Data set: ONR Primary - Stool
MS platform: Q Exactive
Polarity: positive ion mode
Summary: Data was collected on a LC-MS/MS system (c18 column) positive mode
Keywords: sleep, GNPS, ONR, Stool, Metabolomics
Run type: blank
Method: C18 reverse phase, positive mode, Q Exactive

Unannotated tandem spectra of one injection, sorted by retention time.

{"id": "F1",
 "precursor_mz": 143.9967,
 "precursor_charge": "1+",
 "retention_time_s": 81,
 "peaks": [[125.9861,1],[122.0191,60],[121.9662,4],[121.0271,1],[120.9806,6],[120.9644,2],[120.0234,32],[102.9702,18],[102.9481,1],[102.0130,1],[97.0077,12],[84.9597,100],[78.9972,2],[56.9653,2]]}

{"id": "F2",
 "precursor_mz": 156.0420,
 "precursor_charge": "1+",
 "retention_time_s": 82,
 "peaks": [[156.0420,100],[133.9741,4],[132.9753,3],[132.9581,8],[131.9743,36],[130.0627,12],[115.9636,26],[114.9646,10],[113.9635,88],[90.9475,24],[74.9377,8],[74.0966,14],[73.9379,4],[72.9373,68]]}

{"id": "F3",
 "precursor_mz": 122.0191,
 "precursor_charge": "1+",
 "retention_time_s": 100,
 "peaks": [[122.0191,100],[120.0233,1],[116.9660,8],[104.0087,1],[102.9699,1],[100.0241,3],[99.0032,5],[97.0076,25],[95.0490,1],[84.9597,7],[80.9452,1],[79.0179,1],[78.9972,6],[60.9869,1]]}

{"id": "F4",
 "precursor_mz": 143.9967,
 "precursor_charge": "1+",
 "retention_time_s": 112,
 "peaks": [[122.0191,81],[121.9662,9],[120.9807,7],[120.9651,3],[120.0235,54],[102.9701,20],[102.0130,4],[97.0076,17],[88.0231,1],[84.9597,100],[79.0181,5],[78.9971,5],[70.0129,1],[56.9653,2]]}

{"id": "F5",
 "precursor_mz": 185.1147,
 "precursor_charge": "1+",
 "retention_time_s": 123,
 "peaks": [[185.1150,51],[163.1146,22],[162.0074,8],[149.9469,4],[145.1039,8],[143.9967,8],[128.1598,5],[120.9649,9],[102.9704,9],[93.0366,17],[84.9598,100],[79.0211,7],[57.9025,3]]}

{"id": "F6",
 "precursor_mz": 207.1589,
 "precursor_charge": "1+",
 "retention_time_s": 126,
 "peaks": [[167.9980,1],[165.1143,4],[159.0131,1],[156.1357,2],[149.0598,7],[148.0870,2],[143.9966,20],[125.9861,14],[120.9808,2],[115.9639,7],[102.9702,16],[99.0154,1],[84.9598,100],[56.9621,1]]}

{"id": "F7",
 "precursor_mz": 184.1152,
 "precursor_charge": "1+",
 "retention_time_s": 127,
 "peaks": [[184.1138,7],[162.0065,5],[161.0993,69],[137.9714,6],[118.9671,14],[101.9498,8],[95.0158,100],[93.0366,36],[84.9597,44],[81.0700,56],[79.0210,48],[77.0055,29],[75.0261,8],[61.0108,22]]}

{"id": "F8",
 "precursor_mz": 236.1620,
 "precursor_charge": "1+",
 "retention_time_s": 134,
 "peaks": [[236.1621,100],[207.8072,7],[181.1487,8],[82.9879,7],[54.9644,6]]}

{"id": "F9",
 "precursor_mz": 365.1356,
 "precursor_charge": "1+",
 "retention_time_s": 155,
 "peaks": [[365.1377,100],[246.8252,7],[203.0523,10],[65.0272,6],[63.0447,5]]}

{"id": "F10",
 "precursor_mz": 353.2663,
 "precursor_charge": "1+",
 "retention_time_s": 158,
 "peaks": [[353.2665,100],[225.2073,8],[189.9445,7],[138.0735,6],[131.0890,7],[126.9408,6],[117.0731,13],[103.0757,8],[95.0160,14],[85.1014,10],[79.0214,9],[71.0493,6],[67.0518,6]]}

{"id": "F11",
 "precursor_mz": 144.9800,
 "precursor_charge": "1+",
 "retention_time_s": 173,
 "peaks": [[144.9820,5],[121.9660,100],[120.9650,1],[103.9554,11],[62.9294,20]]}

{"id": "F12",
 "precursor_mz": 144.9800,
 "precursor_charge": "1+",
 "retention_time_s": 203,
 "peaks": [[144.9818,5],[121.9661,100],[120.9650,4],[103.9554,11],[62.9294,21]]}

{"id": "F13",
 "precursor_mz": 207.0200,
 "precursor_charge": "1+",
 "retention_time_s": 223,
 "peaks": [[186.8628,1],[184.0011,10],[165.9911,6],[165.1129,2],[156.9905,5],[138.1811,1],[133.9745,35],[116.9718,5],[115.9640,100]]}

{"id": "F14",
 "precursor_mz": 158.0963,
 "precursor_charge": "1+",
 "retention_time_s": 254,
 "peaks": [[158.0963,100],[117.9595,11],[115.9640,4],[102.0909,4],[58.0307,2],[57.9461,2],[57.0701,2]]}

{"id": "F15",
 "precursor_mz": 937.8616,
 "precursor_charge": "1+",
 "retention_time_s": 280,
 "peaks": [[612.5250,7],[593.7043,7],[548.9714,9],[270.8641,7],[247.0139,9],[232.9968,11],[230.9803,8],[229.0015,100],[214.9848,56],[213.0074,31],[209.9000,9],[198.9904,7],[197.0121,9],[123.9189,7]]}

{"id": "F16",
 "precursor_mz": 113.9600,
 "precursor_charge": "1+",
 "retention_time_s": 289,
 "peaks": [[97.0031,15],[90.9479,23],[90.0007,19],[79.0545,28],[73.9299,28],[72.9373,100]]}

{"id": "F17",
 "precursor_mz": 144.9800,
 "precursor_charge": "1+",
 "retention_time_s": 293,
 "peaks": [[144.9822,6],[122.9640,2],[121.9661,100],[120.9648,5],[103.9555,11],[62.9294,18]]}

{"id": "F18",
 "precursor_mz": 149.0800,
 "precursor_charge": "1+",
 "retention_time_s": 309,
 "peaks": [[149.0822,100],[126.0662,3],[122.0713,3],[121.0762,4],[109.0764,3],[108.0554,10],[107.0603,4],[88.1192,3],[68.0497,3]]}

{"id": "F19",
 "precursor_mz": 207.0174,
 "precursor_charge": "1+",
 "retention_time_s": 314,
 "peaks": [[190.0976,3],[190.0812,1],[184.0010,13],[166.0969,2],[165.9908,7],[165.1134,5],[156.9910,3],[148.0868,2],[137.0085,1],[133.9745,32],[122.9248,2],[116.9722,1],[115.9639,100],[109.8554,1]]}

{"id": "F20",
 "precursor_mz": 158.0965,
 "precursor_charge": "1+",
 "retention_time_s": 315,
 "peaks": [[158.0964,100],[117.9593,10],[115.9637,3],[102.0913,11],[100.1304,2],[90.9768,3]]}

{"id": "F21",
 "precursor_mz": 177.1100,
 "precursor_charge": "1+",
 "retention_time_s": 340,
 "peaks": [[177.1138,100],[136.0865,29],[112.9164,7],[89.0597,15],[65.0809,5]]}

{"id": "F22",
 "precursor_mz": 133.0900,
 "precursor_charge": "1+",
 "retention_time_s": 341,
 "peaks": [[123.9642,18],[99.0057,12],[98.0072,31],[89.0598,100],[89.0020,43],[78.8734,7],[64.9275,49]]}

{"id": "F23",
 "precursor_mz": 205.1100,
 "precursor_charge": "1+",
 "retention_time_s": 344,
 "peaks": [[205.1092,20],[187.0975,2],[177.1143,2],[164.1180,2],[164.0820,4],[163.0976,14],[163.0859,2],[162.1031,2],[154.9902,9],[131.9741,41],[124.0865,2],[113.9636,100],[72.9372,9],[58.0656,2]]}

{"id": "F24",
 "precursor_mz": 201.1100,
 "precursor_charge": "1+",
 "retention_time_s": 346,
 "peaks": [[184.0457,80],[167.8827,37],[162.0915,47],[161.1072,46],[161.0949,100],[161.0694,72],[160.0869,99],[155.9739,53],[133.0763,42],[119.0601,51],[90.9767,52],[84.8727,44],[64.9773,61]]}

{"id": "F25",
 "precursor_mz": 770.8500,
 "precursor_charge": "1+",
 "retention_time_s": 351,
 "peaks": [[707.5583,2],[423.4169,2],[362.9256,15],[339.1384,3],[296.2781,2],[294.9403,2],[226.9514,100],[195.9482,2],[158.9641,49],[90.9766,49],[84.9855,2],[63.0670,2]]}

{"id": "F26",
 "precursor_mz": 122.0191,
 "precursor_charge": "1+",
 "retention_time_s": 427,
 "peaks": [[122.0191,100],[116.9659,7],[107.0727,1],[104.0089,2],[102.9705,1],[100.0242,1],[99.0031,5],[97.0075,23],[84.9596,5],[80.9450,2],[79.0543,1],[78.9972,5],[62.9295,1],[60.9867,1]]}

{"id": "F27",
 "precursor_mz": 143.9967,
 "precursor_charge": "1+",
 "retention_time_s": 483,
 "peaks": [[143.9967,1],[122.0191,47],[121.9661,2],[121.0272,1],[120.9808,5],[120.0235,30],[102.9702,17],[97.0075,12],[84.9597,100],[78.9972,4],[56.9653,2]]}

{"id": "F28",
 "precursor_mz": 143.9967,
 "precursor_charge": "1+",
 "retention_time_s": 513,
 "peaks": [[126.9552,1],[122.0191,51],[121.9660,2],[120.9806,7],[120.0235,29],[102.9702,21],[102.9481,2],[102.0131,3],[98.0962,1],[97.0077,11],[84.9597,100],[78.9971,3],[71.9521,1],[56.9653,1]]}

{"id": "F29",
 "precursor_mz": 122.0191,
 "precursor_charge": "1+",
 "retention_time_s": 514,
 "peaks": [[122.0191,100],[120.0235,1],[116.9660,5],[107.0728,1],[104.0086,3],[100.0242,1],[99.0031,3],[97.0075,22],[95.0490,1],[84.9597,10],[80.9452,1],[79.0545,1],[78.9970,6],[60.9869,1]]}

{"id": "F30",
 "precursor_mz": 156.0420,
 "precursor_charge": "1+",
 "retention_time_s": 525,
 "peaks": [[156.0420,100],[133.9745,13],[132.9764,5],[132.9588,4],[131.9742,46],[130.0628,16],[115.9639,39],[114.9661,17],[113.9635,94],[90.9476,27],[74.9377,13],[74.0966,24],[73.9378,9],[72.9373,86]]}

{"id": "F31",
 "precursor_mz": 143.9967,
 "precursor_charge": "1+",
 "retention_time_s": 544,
 "peaks": [[125.9861,1],[125.0232,1],[122.0191,39],[121.9662,2],[120.9805,5],[120.0235,27],[102.9702,17],[102.9480,1],[102.0130,3],[97.0076,11],[84.9597,100],[78.9972,3],[60.9869,1],[56.9653,2]]}

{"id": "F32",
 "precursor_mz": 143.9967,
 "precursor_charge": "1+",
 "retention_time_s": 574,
 "peaks": [[143.9963,1],[122.0191,52],[121.9663,3],[120.9809,6],[120.0235,31],[102.9701,18],[102.0130,3],[97.0075,14],[84.9597,100],[78.9974,3],[56.9652,3]]}

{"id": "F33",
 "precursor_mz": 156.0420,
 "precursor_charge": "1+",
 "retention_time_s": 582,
 "peaks": [[156.0419,100],[133.9746,12],[132.9766,4],[131.9741,40],[130.0627,12],[115.9638,31],[114.9658,13],[113.9635,92],[108.9583,4],[90.9476,21],[74.9376,5],[74.0966,17],[73.9378,5],[72.9372,71]]}

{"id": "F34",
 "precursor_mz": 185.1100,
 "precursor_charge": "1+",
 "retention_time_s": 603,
 "peaks": [[163.1145,15],[162.0077,16],[143.9969,7],[125.9097,3],[120.9652,5],[102.9703,20],[95.0161,6],[93.0366,6],[84.9598,100],[81.0205,3],[79.0210,14],[72.9924,3],[61.0108,4]]}

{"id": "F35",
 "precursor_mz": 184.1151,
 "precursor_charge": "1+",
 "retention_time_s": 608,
 "peaks": [[162.0076,6],[161.0990,83],[118.9671,15],[101.9498,6],[95.0158,100],[93.0365,29],[84.9598,43],[81.0699,53],[79.0211,35],[77.0055,25],[75.0262,13],[62.9901,6],[61.0107,21],[60.9580,12]]}

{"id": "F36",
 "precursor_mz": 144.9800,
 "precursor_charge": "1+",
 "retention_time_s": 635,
 "peaks": [[144.9819,5],[122.9706,1],[121.9660,100],[103.9554,10],[80.9395,1],[62.9294,21]]}

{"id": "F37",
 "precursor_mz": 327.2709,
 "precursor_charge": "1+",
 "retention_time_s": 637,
 "peaks": [[327.2696,21],[262.8775,5],[206.8885,5],[147.1651,4],[123.0289,3],[118.0317,4],[111.0892,3],[95.0158,100],[89.0600,3],[83.0857,4],[81.0700,5],[77.0056,18],[57.0702,4]]}

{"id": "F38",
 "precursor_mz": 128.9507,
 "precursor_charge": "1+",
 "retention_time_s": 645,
 "peaks": [[128.9506,10],[124.9531,6],[111.9682,36],[104.9512,5],[95.0115,10],[90.9475,5],[88.9320,9],[88.0756,69],[87.0188,6],[86.0064,100],[77.0012,12],[72.9375,21],[59.9307,7],[55.9349,6]]}

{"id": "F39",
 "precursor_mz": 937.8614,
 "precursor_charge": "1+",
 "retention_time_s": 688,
 "peaks": [[628.1048,9],[247.0114,9],[232.9965,25],[229.0009,100],[214.9852,30],[213.0067,30],[197.0117,8],[192.0630,7],[185.1973,7],[132.0614,6],[110.9972,6],[97.9792,7],[55.0345,5],[51.0615,5]]}

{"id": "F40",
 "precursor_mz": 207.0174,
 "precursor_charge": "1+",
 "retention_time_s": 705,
 "peaks": [[184.0013,13],[166.0452,1],[165.9911,8],[165.1137,1],[156.9904,5],[133.9744,36],[119.9041,1],[116.9719,5],[115.9639,100],[106.9629,1],[102.9564,1],[74.9308,1]]}

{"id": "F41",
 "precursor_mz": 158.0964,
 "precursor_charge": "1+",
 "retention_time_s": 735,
 "peaks": [[158.0964,100],[117.9592,13],[115.9639,8],[102.0912,12],[76.9330,3],[75.0425,2],[64.9924,2],[52.8942,2]]}

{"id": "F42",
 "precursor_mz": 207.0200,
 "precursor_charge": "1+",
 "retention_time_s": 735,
 "peaks": [[184.0010,13],[165.9910,7],[165.1126,3],[156.9907,6],[142.9749,2],[133.9745,28],[124.0884,1],[116.9722,3],[115.9640,100],[98.9790,1]]}

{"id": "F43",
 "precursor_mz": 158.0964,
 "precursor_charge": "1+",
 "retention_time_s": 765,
 "peaks": [[158.0964,100],[117.9594,10],[116.9922,2],[115.9642,4],[102.0910,8],[102.0653,2],[93.9598,3],[76.0520,2],[74.9377,2],[57.0705,2]]}

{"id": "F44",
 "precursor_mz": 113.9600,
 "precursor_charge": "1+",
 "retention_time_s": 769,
 "peaks": [[84.9366,38],[72.9374,100]]}

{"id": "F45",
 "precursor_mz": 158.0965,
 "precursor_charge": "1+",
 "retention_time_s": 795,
 "peaks": [[158.0962,100],[135.9695,2],[117.9589,9],[115.9636,5],[102.0912,11],[100.0403,2]]}

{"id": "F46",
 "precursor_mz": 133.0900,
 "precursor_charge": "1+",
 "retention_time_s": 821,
 "peaks": [[123.9642,13],[117.9591,13],[98.0071,17],[90.0008,13],[89.0598,100],[89.0020,41],[64.9277,27],[52.0321,6]]}

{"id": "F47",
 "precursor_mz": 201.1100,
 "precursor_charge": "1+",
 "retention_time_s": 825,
 "peaks": [[161.0949,27],[160.0872,100],[119.0603,36],[94.9033,25]]}

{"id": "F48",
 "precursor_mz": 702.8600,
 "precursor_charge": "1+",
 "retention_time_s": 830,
 "peaks": [[382.0313,1],[362.9258,13],[294.9386,4],[227.9553,2],[226.9514,100],[158.9640,57],[90.9766,49]]}

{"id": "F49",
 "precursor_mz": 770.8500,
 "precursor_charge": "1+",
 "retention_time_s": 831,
 "peaks": [[430.9137,4],[362.9264,10],[308.7968,2],[294.9386,2],[226.9513,100],[193.1496,2],[158.9639,61],[90.9766,47],[84.9538,2],[59.0287,2]]}

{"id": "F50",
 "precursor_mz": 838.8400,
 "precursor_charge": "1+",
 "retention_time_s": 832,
 "peaks": [[723.8836,6],[580.9562,6],[430.9143,6],[364.9276,5],[364.8763,5],[362.9272,20],[226.9514,100],[217.8926,5],[186.1870,5],[168.8075,5],[158.9639,42],[90.9764,39],[88.9626,4],[66.9645,5]]}

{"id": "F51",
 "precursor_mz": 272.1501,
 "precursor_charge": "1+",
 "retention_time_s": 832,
 "peaks": [[272.1475,100],[254.1393,10],[231.1248,22],[230.1400,36],[213.1134,10],[190.0962,7],[189.1139,25],[150.1029,6],[148.0866,60],[124.0867,44],[90.9767,19],[72.9953,5],[70.0878,4],[57.0704,4]]}

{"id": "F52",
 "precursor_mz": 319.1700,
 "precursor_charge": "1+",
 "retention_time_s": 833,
 "peaks": [[319.1654,100],[182.8946,5],[90.9765,36],[64.9777,24]]}

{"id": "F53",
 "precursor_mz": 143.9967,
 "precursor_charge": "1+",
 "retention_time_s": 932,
 "peaks": [[122.0191,55],[121.9660,3],[120.9807,5],[120.9651,1],[120.0235,35],[118.9432,1],[102.9701,17],[102.9481,2],[102.0129,3],[99.0440,1],[97.0076,10],[84.9597,100],[78.9971,3],[56.9653,2]]}
